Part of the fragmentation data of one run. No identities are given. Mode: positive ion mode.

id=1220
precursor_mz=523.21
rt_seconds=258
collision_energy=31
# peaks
511.71: 100;
502.59: 4;
481.95: 3;
364.47: 3;
335.15: 4;
320.45: 4;
305.92: 4;
291.26: 3;
273.51: 4;
251.67: 4;
221.05: 3

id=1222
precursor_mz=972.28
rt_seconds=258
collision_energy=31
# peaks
961.17: 32;
957.91: 100;
956.47: 73;
954.88: 39;
954.07: 86;
948.43: 31;
944.51: 53;
942.96: 35;
929.18: 29;
927.60: 42;
926.74: 29;
921.92: 62;
898.91: 33;
890.83: 39;
884.58: 27;
881.50: 26;
858.33: 35;
832.93: 24;
815.57: 29;
812.18: 37;
768.99: 35;
574.03: 24

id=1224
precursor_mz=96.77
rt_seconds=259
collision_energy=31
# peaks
97.15: 12;
79.09: 94;
69.18: 100;
68.26: 3;
67.14: 6;
55.13: 40

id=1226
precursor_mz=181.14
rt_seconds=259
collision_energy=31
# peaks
164.19: 4;
163.09: 87;
153.18: 5;
149.05: 24;
145.12: 17;
139.13: 12;
137.16: 4;
136.19: 5;
135.14: 100;
134.18: 46;
133.13: 28;
125.07: 4;
123.20: 8;
121.17: 10;
119.16: 4;
107.12: 19;
95.12: 15;
81.16: 3

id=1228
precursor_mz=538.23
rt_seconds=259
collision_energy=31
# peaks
526.40: 100;
517.41: 4;
502.69: 4;
496.90: 3;
364.47: 3;
349.80: 5;
335.13: 5;
320.49: 6;
305.88: 4;
295.71: 5;
291.18: 3;
273.46: 4;
251.53: 5;
229.54: 3;
221.11: 5

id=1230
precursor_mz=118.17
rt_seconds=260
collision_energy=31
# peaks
72.07: 100

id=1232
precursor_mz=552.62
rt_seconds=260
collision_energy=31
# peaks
541.02: 100;
532.12: 5;
517.31: 5;
511.47: 4;
364.43: 4;
349.77: 6;
344.25: 3;
335.16: 6;
329.47: 3;
320.40: 7;
317.65: 3;
305.84: 6;
300.12: 5;
295.72: 4;
291.09: 5;
273.58: 6;
265.10: 3;
251.55: 8;
243.19: 4;
229.49: 4;
221.09: 5;
199.14: 3

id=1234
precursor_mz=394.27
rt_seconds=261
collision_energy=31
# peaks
349.21: 17;
348.23: 100;
331.13: 16;
320.14: 8;
302.18: 16;
293.29: 3;
292.19: 29;
275.16: 6;
274.18: 22;
257.12: 19;
239.12: 9;
208.08: 21;
173.08: 21

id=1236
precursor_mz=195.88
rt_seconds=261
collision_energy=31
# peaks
179.18: 5;
178.09: 12;
177.08: 11;
167.13: 9;
163.98: 100;
163.28: 20;
154.19: 3;
151.06: 6;
135.12: 3

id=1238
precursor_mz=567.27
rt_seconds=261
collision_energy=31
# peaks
555.70: 100;
547.16: 5;
546.47: 5;
540.92: 4;
532.15: 7;
379.02: 5;
364.45: 5;
349.70: 8;
335.12: 8;
320.49: 11;
314.90: 4;
305.90: 6;
300.17: 5;
295.66: 6;
291.20: 7;
285.63: 4;
273.48: 7;
251.58: 9;
243.11: 4;
229.75: 7;
221.14: 9;
199.11: 4

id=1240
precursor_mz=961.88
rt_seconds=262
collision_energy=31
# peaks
949.16: 41;
946.75: 58;
945.78: 80;
943.54: 73;
940.31: 39;
933.80: 47;
925.66: 77;
922.16: 53;
921.51: 68;
919.77: 43;
918.51: 55;
917.65: 95;
916.66: 100;
915.74: 40;
911.08: 39;
891.89: 61;
890.06: 38;
879.78: 69;
874.32: 54;
863.96: 67;
854.32: 48;
793.99: 39

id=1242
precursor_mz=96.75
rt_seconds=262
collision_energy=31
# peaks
97.10: 5;
79.04: 96;
69.06: 100;
68.11: 4;
67.18: 8;
55.11: 91

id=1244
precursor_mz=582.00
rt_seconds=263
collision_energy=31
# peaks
570.40: 100;
563.99: 4;
561.52: 12;
546.82: 7;
540.77: 5;
393.82: 4;
379.22: 6;
364.55: 6;
349.70: 7;
335.27: 7;
320.54: 8;
317.46: 6;
306.01: 7;
300.16: 5;
295.69: 7;
291.14: 7;
276.44: 5;
273.57: 9;
251.73: 10;
243.07: 5;
229.62: 7;
221.20: 8

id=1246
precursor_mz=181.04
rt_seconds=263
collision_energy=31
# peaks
163.08: 12;
161.99: 4;
148.93: 30;
135.11: 23;
134.12: 100;
133.16: 65;
132.21: 5

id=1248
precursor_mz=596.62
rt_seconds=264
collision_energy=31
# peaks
585.08: 100;
576.20: 16;
561.39: 13;
555.33: 7;
525.94: 7;
364.44: 12;
349.89: 10;
339.51: 6;
335.02: 10;
320.39: 13;
317.32: 7;
305.81: 16;
295.60: 12;
291.12: 12;
276.40: 7;
273.60: 15;
265.10: 7;
251.57: 16;
243.10: 9;
229.70: 11;
221.03: 11;
207.59: 7

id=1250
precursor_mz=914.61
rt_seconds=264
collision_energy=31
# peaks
904.22: 26;
901.73: 48;
898.94: 19;
897.31: 35;
896.31: 100;
895.44: 44;
894.48: 17;
893.07: 38;
886.87: 29;
870.90: 21;
869.63: 23;
864.13: 16;
851.47: 17;
828.69: 19;
824.99: 21;
822.04: 13;
814.55: 13;
800.52: 15;
799.25: 20;
785.51: 13;
727.49: 20;
710.27: 19

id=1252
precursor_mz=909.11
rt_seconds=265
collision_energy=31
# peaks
890.04: 15;
868.37: 4;
867.37: 3;
866.50: 5;
864.98: 100;
859.02: 23;
842.82: 5;
841.63: 9;
827.42: 13;
826.40: 4;
821.55: 5;
818.68: 4;
790.73: 28;
777.25: 4;
725.33: 4;
669.39: 4;
572.76: 4;
563.70: 4;
542.27: 10;
541.29: 4;
507.21: 7;
450.60: 3

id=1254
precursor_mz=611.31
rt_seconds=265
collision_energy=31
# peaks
599.77: 100;
591.49: 11;
590.60: 9;
576.18: 23;
569.94: 9;
364.56: 12;
355.03: 10;
349.80: 13;
335.13: 16;
320.55: 12;
317.52: 8;
305.76: 10;
300.07: 8;
295.63: 13;
291.14: 13;
285.52: 10;
273.76: 16;
264.98: 9;
251.37: 15;
243.01: 8;
229.45: 8;
221.11: 18

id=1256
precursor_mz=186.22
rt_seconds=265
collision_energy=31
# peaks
170.11: 14;
169.02: 71;
168.08: 44;
167.07: 95;
159.11: 8;
158.11: 15;
157.09: 18;
155.07: 12;
154.03: 14;
153.13: 15;
149.16: 11;
143.10: 11;
141.97: 7;
141.10: 13;
140.11: 15;
139.18: 21;
129.15: 6;
127.02: 6;
126.13: 8;
123.12: 8;
111.04: 14;
110.06: 100

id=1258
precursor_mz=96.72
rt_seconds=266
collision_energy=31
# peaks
81.08: 3;
79.11: 40;
69.14: 100;
67.23: 16;
55.05: 77

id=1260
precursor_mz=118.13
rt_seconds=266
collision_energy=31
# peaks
72.10: 100

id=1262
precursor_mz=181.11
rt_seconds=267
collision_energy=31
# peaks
163.05: 7;
161.99: 4;
148.97: 33;
135.09: 25;
134.13: 100;
133.15: 61

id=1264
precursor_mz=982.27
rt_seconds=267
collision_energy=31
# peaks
968.69: 30;
967.62: 48;
966.15: 57;
964.46: 25;
963.57: 33;
962.24: 23;
956.81: 24;
955.08: 23;
952.58: 19;
938.98: 22;
937.86: 39;
936.68: 100;
931.21: 20;
929.91: 23;
914.10: 19;
905.45: 20;
899.29: 61;
893.36: 20;
891.83: 35;
870.58: 31;
869.14: 18;
795.78: 17

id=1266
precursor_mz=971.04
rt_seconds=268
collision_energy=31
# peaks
942.86: 5;
935.49: 4;
934.51: 13;
928.07: 5;
927.06: 100;
921.24: 24;
917.76: 5;
889.81: 88;
888.45: 6;
883.32: 6;
881.31: 6;
870.01: 3;
833.18: 7;
813.53: 3;
557.75: 5;
542.24: 3;
501.27: 6

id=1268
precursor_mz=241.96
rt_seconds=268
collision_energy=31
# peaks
225.07: 100

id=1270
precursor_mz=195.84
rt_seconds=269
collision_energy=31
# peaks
179.11: 4;
178.15: 16;
177.13: 16;
168.11: 4;
167.07: 7;
163.98: 100;
163.21: 34;
154.10: 4;
152.22: 7;
151.08: 69;
150.14: 4;
149.15: 4;
137.07: 4;
133.05: 3;
105.06: 7;
89.11: 3

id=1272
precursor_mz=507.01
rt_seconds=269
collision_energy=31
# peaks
507.34: 42;
492.55: 26;
489.19: 100;
488.47: 43;
480.66: 26;
479.66: 35;
462.17: 45;
461.38: 29;
460.18: 33;
450.50: 22;
447.98: 25;
430.71: 48;
387.05: 26;
381.11: 33;
377.10: 27;
375.30: 35;
346.09: 29;
331.52: 40;
327.36: 36;
300.38: 21;
273.87: 31;
270.48: 21

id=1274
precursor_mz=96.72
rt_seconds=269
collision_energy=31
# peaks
79.22: 48;
69.25: 47;
68.63: 16;
57.08: 4;
55.14: 100

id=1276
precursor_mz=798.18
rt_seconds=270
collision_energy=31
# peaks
785.78: 5;
777.14: 4;
755.36: 4;
754.15: 100;
748.16: 38;
723.50: 7;
716.55: 5;
710.55: 6;
707.26: 11;
624.37: 9;
579.19: 5;
572.76: 7;
563.62: 4;
542.25: 11;
507.16: 6

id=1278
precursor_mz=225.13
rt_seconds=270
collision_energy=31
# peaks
208.17: 7;
207.07: 50;
192.13: 4;
189.07: 6;
174.13: 21;
165.09: 10;
162.18: 4;
161.15: 42;
134.19: 9;
133.14: 100;
119.13: 6

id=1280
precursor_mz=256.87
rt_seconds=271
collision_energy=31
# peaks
256.96: 11;
242.89: 32;
241.10: 11;
240.24: 10;
239.09: 100;
238.05: 42;
230.17: 8;
229.09: 28;
228.06: 18;
226.93: 42;
225.07: 50;
224.05: 30;
220.18: 10;
214.09: 37;
213.13: 32;
212.08: 30;
211.07: 26;
210.22: 15;
199.18: 16;
194.10: 9;
135.13: 17;
129.16: 18

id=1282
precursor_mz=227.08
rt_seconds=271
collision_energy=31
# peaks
210.09: 4;
209.12: 72;
208.07: 72;
195.09: 6;
193.01: 5;
191.14: 4;
190.14: 7;
180.10: 5;
178.06: 4;
175.14: 24;
174.08: 11;
167.10: 5;
166.07: 11;
165.10: 3;
163.21: 4;
162.15: 51;
161.15: 27;
135.16: 6;
134.15: 100;
133.09: 77;
120.16: 6;
119.15: 6

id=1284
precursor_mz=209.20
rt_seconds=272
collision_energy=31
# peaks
135.10: 19;
134.16: 100;
133.24: 9

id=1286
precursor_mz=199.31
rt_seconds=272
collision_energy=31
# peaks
166.94: 7;
117.20: 7;
100.07: 32;
74.11: 100

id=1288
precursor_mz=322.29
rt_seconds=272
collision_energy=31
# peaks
305.18: 10;
304.39: 4;
287.16: 3;
278.23: 17;
277.21: 18;
276.22: 100;
263.20: 4;
260.21: 4;
259.18: 19;
193.11: 14;
161.06: 5;
152.08: 10;
142.18: 4

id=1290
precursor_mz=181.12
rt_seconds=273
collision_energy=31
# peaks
163.06: 8;
162.00: 4;
148.98: 31;
135.09: 25;
134.13: 100;
133.11: 61

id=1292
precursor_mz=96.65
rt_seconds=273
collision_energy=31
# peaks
79.20: 48;
69.08: 100;
67.19: 7;
55.14: 97

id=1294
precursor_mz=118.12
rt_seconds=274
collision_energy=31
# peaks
72.09: 100

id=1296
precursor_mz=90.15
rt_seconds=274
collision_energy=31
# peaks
73.09: 6;
72.00: 100;
62.08: 37;
61.36: 21

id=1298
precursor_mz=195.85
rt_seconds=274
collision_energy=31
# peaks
179.14: 4;
178.04: 14;
177.10: 14;
167.04: 6;
164.05: 100;
163.26: 29;
154.11: 4;
151.17: 18;
149.09: 4;
137.12: 3

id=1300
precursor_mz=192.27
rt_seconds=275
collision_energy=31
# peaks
120.10: 7;
119.04: 100

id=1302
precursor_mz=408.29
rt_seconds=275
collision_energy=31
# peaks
363.26: 17;
362.25: 100;
345.24: 8;
334.14: 9;
316.14: 15;
307.21: 6;
306.22: 40;
289.21: 5;
288.17: 16;
271.24: 4;
253.13: 7;
173.08: 25

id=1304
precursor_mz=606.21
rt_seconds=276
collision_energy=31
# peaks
597.69: 26;
596.31: 57;
594.85: 23;
589.13: 53;
587.29: 100;
583.86: 27;
578.25: 22;
572.13: 54;
563.52: 27;
561.10: 93;
553.53: 22;
546.09: 24;
543.66: 26;
541.16: 59;
492.27: 43;
489.42: 34;
477.39: 24;
421.39: 28;
336.45: 43;
296.29: 24;
265.35: 39;
221.47: 21

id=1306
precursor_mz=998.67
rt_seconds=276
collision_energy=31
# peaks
988.89: 19;
984.04: 48;
981.56: 52;
980.56: 16;
979.61: 36;
977.14: 30;
976.14: 17;
969.67: 22;
968.18: 100;
966.24: 13;
963.56: 15;
962.24: 25;
956.74: 25;
955.59: 16;
932.28: 16;
929.85: 21;
926.59: 20;
913.61: 12;
883.90: 20;
772.74: 15;
713.49: 15;
496.56: 15

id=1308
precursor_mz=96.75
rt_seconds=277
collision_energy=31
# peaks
79.09: 56;
69.15: 100;
68.03: 5;
67.24: 3;
55.12: 76

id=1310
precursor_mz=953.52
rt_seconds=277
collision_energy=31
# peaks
940.16: 17;
936.41: 45;
935.44: 100;
934.42: 47;
924.45: 21;
918.75: 16;
911.41: 20;
909.48: 21;
908.58: 18;
907.67: 22;
895.62: 22;
889.14: 29;
855.30: 15;
840.04: 21;
839.11: 55;
825.25: 22;
823.48: 15;
810.81: 17;
804.23: 22;
712.10: 15;
669.41: 19;
601.23: 19

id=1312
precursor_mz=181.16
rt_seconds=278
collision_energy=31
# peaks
163.04: 6;
161.94: 4;
148.97: 25;
135.09: 24;
134.11: 100;
133.10: 57

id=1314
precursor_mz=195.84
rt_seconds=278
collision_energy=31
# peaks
178.05: 9;
177.08: 6;
164.02: 100;
163.15: 14;
151.11: 8

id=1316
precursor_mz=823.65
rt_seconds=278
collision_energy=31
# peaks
814.71: 23;
810.51: 18;
807.24: 49;
806.45: 38;
805.28: 100;
804.17: 69;
794.82: 26;
780.39: 30;
779.58: 42;
777.51: 14;
776.58: 16;
736.27: 20;
710.36: 36;
696.92: 16;
695.20: 28;
660.51: 14;
650.44: 22;
639.83: 15;
637.22: 23;
594.04: 21;
481.39: 13;
388.22: 21

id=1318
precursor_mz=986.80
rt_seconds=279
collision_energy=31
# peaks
970.19: 21;
969.40: 35;
968.54: 100;
967.53: 69;
958.98: 54;
958.14: 30;
957.38: 43;
955.15: 47;
951.81: 31;
943.64: 47;
941.55: 36;
926.84: 20;
916.95: 26;
902.30: 30;
857.35: 22;
792.29: 20;
761.03: 48;
658.70: 21;
655.11: 36;
640.38: 21;
613.56: 27;
604.47: 23

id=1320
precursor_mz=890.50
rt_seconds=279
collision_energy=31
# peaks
882.08: 17;
880.00: 44;
873.61: 55;
872.44: 100;
871.37: 59;
863.33: 20;
862.68: 21;
846.41: 30;
845.42: 25;
828.45: 19;
819.53: 21;
812.08: 25;
782.83: 17;
774.56: 15;
773.08: 16;
765.60: 22;
761.25: 16;
734.77: 34;
728.38: 20;
678.30: 25;
676.13: 46;
638.36: 28

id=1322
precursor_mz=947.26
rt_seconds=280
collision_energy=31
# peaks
929.39: 49;
928.56: 100;
927.72: 63;
918.86: 21;
911.58: 30;
909.44: 25;
907.01: 28;
904.25: 21;
903.55: 23;
902.61: 25;
875.75: 30;
871.97: 28;
870.01: 23;
861.47: 24;
807.49: 23;
716.43: 36;
689.97: 21;
687.38: 27;
585.31: 21;
549.34: 23;
478.19: 26;
424.05: 30

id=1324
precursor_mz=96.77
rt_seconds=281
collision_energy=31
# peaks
97.11: 6;
79.14: 68;
69.06: 100;
67.20: 11;
55.15: 70

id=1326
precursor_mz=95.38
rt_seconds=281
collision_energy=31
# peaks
68.14: 38;
67.23: 100;
65.29: 21

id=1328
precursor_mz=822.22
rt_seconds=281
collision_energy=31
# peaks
813.09: 18;
805.34: 28;
804.40: 100;
803.09: 84;
794.63: 23;
792.58: 19;
788.42: 21;
787.19: 16;
780.20: 14;
776.20: 33;
753.98: 14;
737.85: 15;
736.52: 21;
710.38: 20;
705.64: 18;
704.81: 34;
680.48: 21;
581.23: 14;
568.31: 15;
555.22: 16;
414.31: 16;
351.36: 14

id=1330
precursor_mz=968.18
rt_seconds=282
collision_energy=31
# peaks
955.34: 48;
951.64: 16;
950.55: 96;
949.58: 100;
948.55: 78;
939.64: 20;
930.05: 24;
926.56: 16;
924.48: 35;
923.64: 26;
922.66: 30;
896.56: 17;
886.52: 20;
856.00: 14;
845.99: 20;
839.43: 19;
800.54: 26;
775.07: 21;
746.57: 16;
726.62: 21;
647.57: 15;
611.50: 18

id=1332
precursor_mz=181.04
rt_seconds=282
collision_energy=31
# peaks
163.07: 6;
162.04: 5;
148.95: 21;
135.11: 22;
134.08: 100;
133.14: 58;
132.31: 4

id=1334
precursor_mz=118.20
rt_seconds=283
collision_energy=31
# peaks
72.08: 100

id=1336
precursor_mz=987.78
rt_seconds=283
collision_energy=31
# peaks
974.98: 37;
970.51: 30;
969.30: 100;
968.45: 81;
963.93: 21;
960.34: 68;
953.64: 27;
951.42: 46;
942.72: 21;
916.07: 26;
893.55: 26;
887.61: 27;
872.39: 25;
835.80: 20;
825.37: 23;
810.66: 32;
803.88: 21;
661.18: 20;
625.51: 22;
518.45: 27;
478.31: 24;
380.20: 28

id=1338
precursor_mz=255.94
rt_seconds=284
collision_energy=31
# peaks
239.09: 100

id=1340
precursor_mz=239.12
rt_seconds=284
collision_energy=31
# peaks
221.10: 18;
188.14: 5;
176.14: 6;
175.15: 91;
148.20: 5;
147.15: 100;
133.15: 21

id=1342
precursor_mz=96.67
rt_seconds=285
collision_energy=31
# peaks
89.12: 4;
79.21: 64;
69.10: 100;
67.21: 13;
55.13: 96

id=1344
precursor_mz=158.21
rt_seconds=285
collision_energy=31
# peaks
116.10: 5;
103.18: 5;
102.07: 100;
57.17: 3

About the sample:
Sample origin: Rattus norvegicus
Instrument: Thermo Q Exactive Orbitrap
Study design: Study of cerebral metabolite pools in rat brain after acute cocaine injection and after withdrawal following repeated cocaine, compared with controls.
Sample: method: positive mode, reversed phase C18-PFP; material: brain tissue; chromatography: Reversed phase; ACE Excel 2 C18-PFP (100 x 2.1mm, 2um)
Title: Cocaine administration and withdrawal
